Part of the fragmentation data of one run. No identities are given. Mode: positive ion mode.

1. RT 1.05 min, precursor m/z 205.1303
(94.073;39); (95.088;45); (113.061;35); (141.092;35); (143.080;34); (145.025;40); (158.046;41); (161.090;34); (161.125;35); (171.068;43); (187.095;60); (192.033;46); (195.098;40); (205.131;100)

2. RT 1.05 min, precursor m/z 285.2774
(114.088;100); (127.041;62); (137.055;77); (142.062;80); (149.058;64); (155.081;64); (155.148;63); (158.056;70); (181.014;64); (181.048;62); (194.978;65); (199.173;66); (210.072;63); (266.955;64)

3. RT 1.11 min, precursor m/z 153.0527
(93.031;20); (95.051;20); (111.047;22); (111.083;16); (115.958;21); (126.066;17); (132.076;31); (135.105;23); (136.072;18); (136.107;23); (139.019;21); (142.040;28); (144.059;24); (153.051;100)

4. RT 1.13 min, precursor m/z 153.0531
(91.053;34); (107.051;25); (108.016;25); (110.075;35); (116.057;39); (125.057;26); (134.994;33); (135.079;32); (135.101;52); (136.086;28); (137.057;30); (137.078;32); (149.046;26); (153.054;100)

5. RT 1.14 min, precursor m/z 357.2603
(108.088;20); (121.103;23); (125.097;36); (147.079;20); (167.066;20); (167.110;21); (183.098;53); (207.052;22); (223.097;20); (241.068;22); (281.098;20); (328.152;21); (355.281;32); (357.263;100)

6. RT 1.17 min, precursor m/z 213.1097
(84.961;38); (89.060;40); (125.059;61); (130.090;41); (137.097;40); (142.990;39); (151.038;100); (170.068;46); (195.071;40); (195.100;40); (195.124;66); (196.119;37); (203.105;66); (213.112;85)

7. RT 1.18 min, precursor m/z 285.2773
(111.080;55); (114.097;48); (119.055;47); (135.079;100); (136.081;44); (148.081;42); (165.096;41); (178.054;46); (183.103;61); (221.108;41); (228.119;44); (237.071;43); (252.055;47); (269.171;66)

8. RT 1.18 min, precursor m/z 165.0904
(85.063;55); (91.051;100); (107.049;52); (107.086;53); (113.961;51); (120.081;47); (123.081;58); (124.054;66); (124.087;58); (131.070;49); (137.097;47); (144.085;90); (147.086;53); (148.072;62)

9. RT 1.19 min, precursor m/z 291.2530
(89.061;100); (125.097;43); (133.087;43); (139.037;42); (217.074;43); (222.064;46); (241.021;55); (242.149;54); (245.069;47); (246.106;85); (249.147;53); (250.074;41); (273.149;47); (291.253;63)

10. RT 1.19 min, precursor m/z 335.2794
(125.093;100); (126.046;62); (127.080;64); (130.128;67); (151.096;94); (173.047;60); (209.069;65); (211.108;61); (213.030;59); (215.159;59); (230.092;66); (232.884;60); (285.109;60); (285.223;58)

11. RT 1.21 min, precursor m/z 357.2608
(139.052;22); (157.087;37); (183.100;91); (187.063;23); (192.083;20); (195.069;22); (199.095;46); (216.094;19); (245.041;21); (253.041;36); (297.246;20); (342.181;20); (355.280;36); (357.258;100)

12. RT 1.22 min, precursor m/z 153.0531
(90.994;15); (93.033;26); (95.049;27); (97.015;18); (107.047;15); (109.051;17); (125.099;15); (130.053;15); (134.097;17); (135.044;15); (135.101;16); (136.035;15); (141.062;17); (153.053;100)

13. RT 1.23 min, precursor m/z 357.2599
(106.070;21); (135.017;22); (180.103;22); (181.137;24); (183.099;64); (184.106;26); (199.092;25); (200.046;22); (239.090;32); (287.123;25); (320.077;21); (355.200;21); (355.284;39); (357.259;100)

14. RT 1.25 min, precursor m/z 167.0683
(107.038;37); (107.061;27); (120.081;31); (121.101;27); (122.065;25); (124.088;51); (126.989;27); (127.039;27); (136.054;27); (139.984;24); (141.060;27); (149.029;26); (149.966;25); (167.068;100)

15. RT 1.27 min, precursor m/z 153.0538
(91.059;27); (93.034;22); (93.070;47); (95.049;43); (96.056;36); (119.094;25); (125.064;31); (125.093;29); (126.093;25); (135.078;37); (135.104;31); (138.982;25); (143.045;22); (153.052;100)

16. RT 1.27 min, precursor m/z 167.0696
(82.072;25); (96.089;31); (98.012;27); (105.961;26); (107.084;30); (111.043;28); (124.085;43); (125.062;30); (125.987;25); (127.001;39); (147.033;31); (149.096;54); (153.035;36); (167.069;100)

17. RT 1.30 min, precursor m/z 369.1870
(141.092;26); (181.085;42); (183.100;92); (184.103;37); (189.058;27); (197.077;29); (207.067;25); (209.077;100); (210.082;38); (211.090;37); (216.044;35); (217.094;31); (218.265;25); (335.903;29)

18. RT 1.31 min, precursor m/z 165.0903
(94.063;83); (99.013;86); (107.049;88); (107.086;83); (118.083;86); (121.066;68); (123.079;90); (123.095;93); (125.984;74); (127.053;94); (137.092;100); (149.025;87); (149.058;80); (154.028;84)

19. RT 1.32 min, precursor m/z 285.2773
(87.048;87); (95.083;69); (103.076;85); (123.038;66); (123.084;82); (147.031;92); (157.083;94); (209.094;66); (210.159;73); (218.065;68); (245.072;65); (248.138;67); (266.153;69); (267.154;100)

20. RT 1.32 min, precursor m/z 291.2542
(93.071;50); (107.090;60); (123.084;59); (137.099;52); (139.039;100); (151.100;99); (160.049;67); (177.053;55); (177.127;47); (185.202;59); (203.029;50); (216.998;71); (241.027;51); (275.064;59)

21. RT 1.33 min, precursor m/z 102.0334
(79.108;49); (84.959;64); (88.024;100); (91.023;83)

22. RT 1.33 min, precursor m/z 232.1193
(105.071;56); (139.066;55); (154.090;66); (155.069;55); (165.060;56); (170.097;57); (172.100;100); (173.125;64); (183.068;54); (191.059;75); (196.106;56); (197.113;70); (211.048;73); (229.047;70)

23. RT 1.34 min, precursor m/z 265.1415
(98.032;33); (157.103;30); (159.078;30); (172.081;29); (180.031;34); (189.058;43); (200.044;32); (203.056;34); (207.147;31); (231.080;32); (236.120;37); (236.160;30); (238.156;33); (265.142;100)

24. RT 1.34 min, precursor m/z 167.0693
(84.958;28); (93.069;33); (95.049;26); (100.931;27); (121.098;30); (125.984;29); (126.033;27); (138.095;28); (139.987;30); (149.056;31); (149.080;30); (149.967;100); (153.028;34); (167.068;59)

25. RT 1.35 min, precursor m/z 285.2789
(83.086;79); (85.100;82); (129.105;77); (154.060;72); (180.073;93); (184.103;93); (187.117;87); (197.046;84); (200.066;90); (202.034;79); (207.066;80); (214.077;77); (249.150;82); (285.277;100)

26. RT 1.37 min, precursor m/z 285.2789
(126.100;43); (128.050;42); (129.062;44); (147.055;52); (152.119;45); (155.106;41); (158.992;39); (170.053;51); (171.060;46); (241.030;38); (243.236;39); (251.141;49); (255.088;40); (285.276;100)

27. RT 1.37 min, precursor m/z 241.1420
(99.046;83); (135.038;62); (143.113;54); (167.146;54); (181.051;100); (183.102;91); (195.075;57); (197.123;56); (207.138;58); (222.120;60); (224.172;66); (225.150;72); (228.079;56); (241.143;88)

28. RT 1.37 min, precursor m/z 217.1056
(98.034;26); (99.044;26); (129.127;28); (140.078;24); (154.992;28); (165.092;25); (173.085;24); (181.089;23); (183.103;68); (184.049;25); (194.083;24); (194.948;25); (198.083;24); (217.108;100)

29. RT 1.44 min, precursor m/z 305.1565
(89.057;28); (95.049;19); (113.965;18); (145.049;16); (155.140;18); (181.056;18); (199.061;30); (217.080;18); (227.093;18); (238.076;26); (240.108;23); (255.107;27); (261.021;17); (305.157;100)

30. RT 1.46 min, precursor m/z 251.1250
(109.099;22); (123.086;23); (143.090;25); (159.118;25); (163.072;22); (169.121;20); (171.089;22); (174.063;20); (180.065;27); (192.091;23); (199.024;21); (233.033;37); (233.127;22); (251.124;100)

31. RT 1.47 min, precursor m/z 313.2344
(131.086;15); (137.132;13); (149.136;21); (152.068;14); (156.956;14); (157.088;13); (183.095;47); (202.998;15); (209.148;14); (220.110;14); (251.976;15); (279.032;18); (279.165;13); (313.233;100)

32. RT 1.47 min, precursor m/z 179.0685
(91.053;26); (96.033;33); (119.051;35); (128.985;27); (133.026;28); (134.104;33); (135.031;31); (139.960;26); (143.107;52); (144.982;32); (145.058;35); (170.071;27); (171.085;100); (179.069;43)

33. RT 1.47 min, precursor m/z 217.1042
(86.058;30); (136.997;30); (153.092;37); (157.125;29); (158.004;39); (162.045;34); (170.120;35); (171.060;35); (173.084;31); (183.099;46); (183.137;41); (199.092;55); (201.110;49); (217.107;100)

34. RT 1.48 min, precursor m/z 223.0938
(119.084;9); (134.092;9); (135.114;9); (139.113;9); (143.106;18); (149.097;9); (152.058;10); (179.072;10); (181.082;16); (187.076;9); (189.125;11); (195.125;11); (205.049;10); (223.095;100)

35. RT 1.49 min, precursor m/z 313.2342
(157.087;20); (159.989;20); (164.968;23); (177.165;20); (183.097;52); (184.054;22); (189.050;22); (199.075;23); (199.096;24); (212.134;23); (228.233;20); (232.045;22); (261.037;20); (313.233;100)

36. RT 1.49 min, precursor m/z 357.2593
(114.097;20); (145.099;19); (157.084;21); (181.088;20); (183.099;100); (193.081;23); (195.098;31); (197.077;24); (245.075;22); (270.131;19); (286.117;22); (340.077;21); (355.288;26); (357.260;83)

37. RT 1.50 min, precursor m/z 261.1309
(126.069;11); (137.097;11); (143.107;15); (150.062;13); (152.122;11); (155.993;13); (156.138;12); (180.097;15); (183.100;19); (189.064;11); (198.055;11); (245.071;11); (245.137;11); (261.131;100)

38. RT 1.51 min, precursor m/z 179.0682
(105.069;19); (109.101;19); (118.046;22); (125.095;34); (127.075;21); (132.003;25); (134.098;28); (137.060;19); (139.005;18); (143.106;45); (161.060;21); (167.059;25); (171.078;21); (179.070;100)

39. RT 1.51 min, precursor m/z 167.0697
(78.975;54); (82.024;57); (91.028;50); (105.073;59); (122.961;56); (123.080;100); (125.984;82); (143.045;52); (144.960;82); (149.062;74); (149.968;74); (150.086;94); (153.033;55); (158.077;56)

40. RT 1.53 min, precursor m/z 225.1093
(93.068;25); (109.107;19); (147.081;22); (157.128;16); (173.133;16); (179.106;27); (179.138;15); (184.997;24); (193.023;16); (203.058;16); (207.102;18); (207.136;21); (209.153;21); (225.109;100)

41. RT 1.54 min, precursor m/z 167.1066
(89.059;42); (108.092;44); (109.063;70); (121.969;41); (124.953;39); (125.985;57); (126.950;44); (141.054;100); (143.992;46); (149.105;39); (149.966;45); (150.086;40); (153.028;47); (155.056;46)

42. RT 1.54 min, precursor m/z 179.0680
(95.047;36); (99.078;38); (100.034;36); (127.051;49); (143.108;100); (144.028;45); (151.033;37); (161.012;40); (163.070;55); (168.036;39); (170.076;37); (171.065;39); (175.032;37); (179.069;69)

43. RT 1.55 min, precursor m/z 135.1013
(88.021;31); (89.058;31); (89.104;7); (95.067;26); (116.005;10); (117.016;21); (117.094;100); (120.092;24); (123.043;29); (135.100;66)

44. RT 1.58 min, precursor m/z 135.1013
(89.062;48); (95.047;28); (98.095;5); (102.057;42); (103.023;48); (107.085;35); (112.028;52); (114.035;53); (117.070;35); (117.091;43); (132.026;40); (135.100;100)

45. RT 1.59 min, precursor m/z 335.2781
(83.086;55); (99.080;58); (127.035;53); (137.062;53); (143.102;57); (152.105;55); (181.089;54); (183.075;61); (183.102;80); (197.042;53); (208.103;67); (217.106;52); (223.052;100); (288.084;52)

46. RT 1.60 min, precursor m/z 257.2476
(91.066;35); (126.100;31); (134.087;34); (153.134;37); (167.084;30); (172.057;38); (177.090;39); (179.090;31); (180.093;41); (181.086;52); (183.087;35); (198.089;32); (239.147;100); (257.244;73)

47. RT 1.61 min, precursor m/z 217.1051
(111.080;26); (127.075;27); (141.087;45); (161.057;28); (170.071;31); (181.083;30); (182.971;26); (183.100;73); (184.108;26); (186.042;24); (194.942;31); (199.093;37); (211.062;28); (217.105;100)

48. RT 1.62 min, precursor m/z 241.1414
(107.088;32); (109.064;41); (139.076;29); (139.118;29); (141.092;29); (146.956;30); (149.095;43); (149.111;35); (155.074;31); (183.103;100); (198.982;30); (223.135;39); (225.141;38); (241.140;31)

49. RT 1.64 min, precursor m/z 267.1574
(107.092;8); (115.093;8); (125.100;9); (149.098;14); (180.089;9); (181.905;9); (188.073;8); (190.085;9); (191.111;10); (239.075;9); (245.100;8); (246.175;10); (249.143;12); (267.157;100)

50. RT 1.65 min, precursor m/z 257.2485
(89.059;39); (107.086;34); (116.106;38); (125.990;40); (133.084;39); (181.092;38); (188.976;35); (191.081;38); (196.065;37); (199.093;46); (205.103;46); (210.161;38); (241.150;42); (257.250;100)

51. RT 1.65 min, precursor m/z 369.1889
(166.060;17); (169.084;15); (171.068;16); (178.075;16); (183.098;100); (184.986;16); (197.116;19); (207.061;30); (209.079;47); (209.114;22); (211.094;26); (230.129;15); (247.058;17); (281.141;17)

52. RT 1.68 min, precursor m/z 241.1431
(97.031;34); (109.067;33); (113.057;33); (136.084;35); (139.081;39); (147.081;35); (161.065;42); (172.086;56); (178.089;32); (181.099;33); (183.097;74); (213.128;33); (223.060;34); (241.141;100)

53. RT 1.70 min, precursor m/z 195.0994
(89.059;28); (107.067;38); (112.040;24); (113.963;25); (125.058;26); (129.086;27); (136.119;25); (152.952;23); (155.069;26); (155.101;23); (172.974;32); (177.050;27); (186.085;32); (195.098;100)

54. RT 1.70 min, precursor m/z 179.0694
(97.103;21); (117.038;24); (118.048;22); (125.096;40); (134.966;21); (138.100;21); (143.104;37); (161.085;28); (162.073;29); (166.091;27); (169.071;25); (171.195;27); (177.227;33); (179.068;100)

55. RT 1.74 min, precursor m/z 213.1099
(114.063;27); (121.105;28); (131.089;27); (149.060;29); (149.097;29); (151.113;25); (153.090;39); (167.069;26); (173.086;28); (173.107;29); (195.070;25); (195.102;43); (198.066;25); (213.107;100)

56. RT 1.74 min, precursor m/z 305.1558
(151.041;13); (169.046;18); (175.114;11); (192.105;21); (199.072;13); (220.064;14); (224.098;13); (229.129;12); (235.132;11); (238.082;17); (245.069;12); (265.135;12); (273.119;11); (305.157;100)

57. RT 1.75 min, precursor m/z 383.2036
(94.073;13); (112.046;13); (143.099;13); (180.081;15); (181.083;14); (183.100;93); (184.100;20); (206.089;13); (217.097;13); (221.126;20); (223.093;100); (225.110;86); (342.225;16); (383.202;17)

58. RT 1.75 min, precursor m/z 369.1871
(133.083;24); (181.081;79); (181.123;54); (183.099;100); (195.098;48); (196.069;35); (209.075;54); (211.100;61); (212.085;42); (225.118;34); (232.057;26); (239.047;26); (241.138;26); (251.159;26)

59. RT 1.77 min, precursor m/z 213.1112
(84.959;74); (109.066;71); (118.046;67); (125.095;77); (129.091;57); (135.042;69); (142.057;59); (154.097;57); (163.041;60); (163.087;58); (171.073;71); (180.071;66); (195.095;100); (213.109;100)

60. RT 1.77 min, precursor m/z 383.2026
(126.042;18); (181.081;31); (183.100;100); (195.009;15); (195.100;15); (211.094;14); (212.097;17); (223.095;76); (224.094;16); (225.107;91); (281.041;16); (281.071;18); (311.156;16); (358.087;19)

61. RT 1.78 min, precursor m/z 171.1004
(93.071;50); (94.073;61); (95.049;56); (101.025;53); (101.061;55); (111.044;50); (111.087;73); (125.094;100); (129.057;51); (137.060;52); (139.042;49); (143.109;65); (143.995;49); (155.068;82)

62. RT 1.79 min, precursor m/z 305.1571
(107.069;11); (131.971;9); (151.038;9); (161.085;11); (165.094;9); (172.021;9); (201.046;14); (205.080;10); (220.070;18); (223.099;10); (227.090;11); (238.083;35); (241.114;9); (305.157;100)

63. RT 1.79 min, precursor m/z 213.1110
(81.070;24); (130.086;23); (145.022;33); (157.058;22); (158.997;25); (163.071;23); (169.088;26); (173.120;23); (179.108;47); (192.088;26); (193.079;26); (197.121;47); (202.085;26); (213.110;100)

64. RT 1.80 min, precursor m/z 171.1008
(93.068;20); (99.045;18); (100.054;19); (111.011;18); (125.097;16); (129.059;18); (133.074;17); (139.041;24); (153.091;93); (154.125;17); (155.071;15); (155.105;67); (161.047;18); (171.099;100)

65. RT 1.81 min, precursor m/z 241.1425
(95.046;64); (107.086;55); (149.098;70); (155.069;59); (167.102;59); (179.109;47); (181.080;45); (182.109;47); (183.097;94); (195.070;47); (199.072;52); (201.080;50); (227.072;50); (241.144;100)

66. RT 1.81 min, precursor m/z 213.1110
(99.044;60); (107.051;48); (119.051;48); (135.102;43); (149.097;77); (154.092;46); (155.104;49); (162.101;51); (167.070;44); (195.100;81); (196.113;44); (202.070;49); (208.149;43); (213.110;100)

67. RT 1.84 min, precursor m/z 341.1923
(106.037;15); (133.095;15); (153.058;16); (166.091;14); (179.072;16); (181.048;17); (181.084;67); (182.083;29); (183.098;100); (184.103;17); (208.083;14); (219.131;18); (249.091;20); (257.070;14)

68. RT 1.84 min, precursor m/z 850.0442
(245.932;15); (331.082;15); (364.063;18); (383.105;15); (473.069;15); (520.055;18); (532.120;15); (539.002;15); (563.954;17); (578.140;15); (675.988;19); (699.132;17); (808.000;100); (850.052;37)

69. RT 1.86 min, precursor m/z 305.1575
(133.097;8); (135.118;7); (137.059;13); (154.053;9); (169.042;10); (170.071;8); (178.089;8); (218.050;9); (220.066;19); (224.158;7); (238.079;22); (265.110;8); (289.099;7); (305.158;100)

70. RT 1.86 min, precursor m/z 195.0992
(95.051;22); (107.051;25); (115.052;19); (127.039;20); (133.086;24); (135.042;30); (150.091;19); (151.039;22); (159.128;21); (165.055;23); (172.989;21); (174.064;25); (184.095;21); (195.096;100)

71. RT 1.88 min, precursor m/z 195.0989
(89.063;40); (113.946;63); (125.053;42); (133.097;40); (136.075;52); (144.963;42); (159.109;41); (164.010;41); (171.070;42); (176.039;42); (179.133;51); (183.076;43); (187.172;42); (195.100;100)

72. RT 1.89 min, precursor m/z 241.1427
(95.084;22); (99.082;21); (101.060;25); (121.105;21); (125.093;21); (137.067;23); (161.103;22); (177.127;29); (181.050;28); (197.136;33); (202.039;25); (207.135;35); (225.114;29); (241.145;100)

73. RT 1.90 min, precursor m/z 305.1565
(89.063;6); (123.120;5); (129.097;5); (137.060;10); (169.048;8); (191.144;5); (194.130;5); (220.067;21); (222.156;4); (231.092;4); (237.108;5); (238.079;15); (263.998;5); (305.158;100)

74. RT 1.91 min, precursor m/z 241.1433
(95.047;40); (160.120;20); (164.078;20); (180.068;24); (181.052;31); (204.136;22); (207.136;21); (211.033;23); (223.131;50); (225.075;37); (225.148;22); (229.080;24); (230.077;22); (241.141;100)

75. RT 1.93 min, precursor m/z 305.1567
(97.068;5); (137.059;7); (169.046;8); (181.064;5); (183.052;6); (195.128;5); (213.106;6); (214.114;5); (220.064;16); (238.082;13); (239.114;5); (247.058;5); (257.229;5); (305.158;100)

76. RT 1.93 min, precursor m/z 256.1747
(83.104;12); (90.064;11); (126.033;11); (129.075;10); (133.084;14); (169.092;12); (185.072;13); (193.090;16); (194.083;18); (203.180;11); (209.121;11); (219.214;11); (239.149;100); (240.153;21)

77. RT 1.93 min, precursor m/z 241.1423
(89.055;21); (100.078;28); (125.095;21); (133.083;23); (134.090;28); (135.098;23); (137.050;21); (143.106;34); (152.107;21); (161.100;23); (196.099;21); (223.131;33); (232.099;21); (241.143;100)

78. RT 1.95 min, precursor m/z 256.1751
(89.060;10); (109.101;10); (123.086;8); (125.104;7); (133.087;29); (141.092;8); (161.064;7); (177.110;10); (209.125;12); (221.149;10); (237.108;8); (239.150;100); (240.154;19); (247.143;8)

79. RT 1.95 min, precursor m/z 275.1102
(99.044;5); (111.083;10); (139.076;6); (160.062;6); (168.075;7); (198.103;6); (202.062;6); (209.045;7); (217.100;12); (236.148;6); (241.145;10); (241.169;6); (256.120;6); (275.110;100)

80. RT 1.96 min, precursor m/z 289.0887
(109.105;25); (113.063;21); (119.083;29); (122.102;22); (123.041;38); (127.109;23); (139.038;30); (163.054;26); (165.089;26); (220.022;26); (231.082;34); (253.137;25); (255.132;34); (289.088;100)

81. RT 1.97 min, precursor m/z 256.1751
(89.060;12); (133.085;12); (145.140;4); (161.068;4); (239.149;100); (240.150;9)

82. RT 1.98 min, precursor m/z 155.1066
(79.058;19); (83.048;23); (91.055;23); (97.035;32); (99.047;20); (113.963;51); (124.988;21); (126.983;22); (128.110;20); (135.038;26); (135.142;21); (137.058;30); (137.097;58); (155.108;100)

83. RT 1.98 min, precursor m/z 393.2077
(130.123;9); (142.088;10); (149.023;19); (151.077;10); (170.084;9); (185.086;9); (193.084;9); (211.092;8); (221.080;14); (223.096;10); (253.110;10); (377.325;18); (391.185;10); (393.212;100)

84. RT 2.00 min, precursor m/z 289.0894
(89.057;13); (123.043;38); (125.057;13); (143.111;15); (151.095;13); (155.118;13); (165.062;15); (179.037;13); (183.103;13); (211.148;16); (214.085;22); (231.084;31); (245.150;13); (289.090;100)

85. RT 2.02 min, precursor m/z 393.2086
(122.063;9); (149.025;13); (191.070;9); (205.086;9); (211.062;9); (223.099;12); (225.107;10); (236.059;10); (259.066;11); (279.092;9); (306.130;9); (329.125;10); (377.323;8); (393.209;100)

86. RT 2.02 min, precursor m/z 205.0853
(97.065;33); (105.071;24); (109.109;22); (110.029;22); (118.936;25); (123.081;55); (131.068;22); (147.038;27); (149.102;39); (151.077;42); (169.087;39); (186.088;25); (187.097;52); (205.082;100)

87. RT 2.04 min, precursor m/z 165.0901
(93.035;26); (95.090;36); (98.065;28); (117.005;31); (123.080;100); (123.117;25); (124.082;40); (126.031;31); (141.045;28); (149.025;40); (149.094;26); (149.121;56); (151.035;39); (165.090;71)

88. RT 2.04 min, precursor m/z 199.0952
(93.067;27); (95.086;20); (99.051;22); (115.078;21); (127.080;21); (137.062;18); (137.097;20); (163.075;28); (176.070;18); (181.087;78); (181.124;56); (183.101;100); (183.135;31); (199.096;63)

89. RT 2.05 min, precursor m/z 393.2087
(149.021;18); (167.032;7); (180.196;8); (181.046;7); (181.083;8); (189.127;11); (205.090;10); (223.092;22); (225.106;8); (237.108;9); (275.132;7); (391.119;7); (391.166;14); (393.209;100)

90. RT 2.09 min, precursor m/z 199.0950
(93.069;17); (96.087;17); (97.066;25); (135.082;35); (155.079;18); (161.075;23); (165.095;31); (165.119;24); (177.082;20); (180.075;19); (181.087;53); (181.127;32); (183.101;73); (199.094;100)

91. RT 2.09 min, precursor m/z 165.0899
(87.079;22); (95.047;27); (96.029;17); (121.103;17); (123.081;33); (123.120;16); (124.086;20); (125.095;19); (138.102;17); (139.113;16); (149.024;36); (149.094;17); (152.044;19); (165.088;100)

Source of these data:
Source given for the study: environmental samples
Mass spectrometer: maXis
Material: house surface swab
Setting: houses along an urbanization gradient, Amazon
Data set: Amazon urbanization - housing analysis
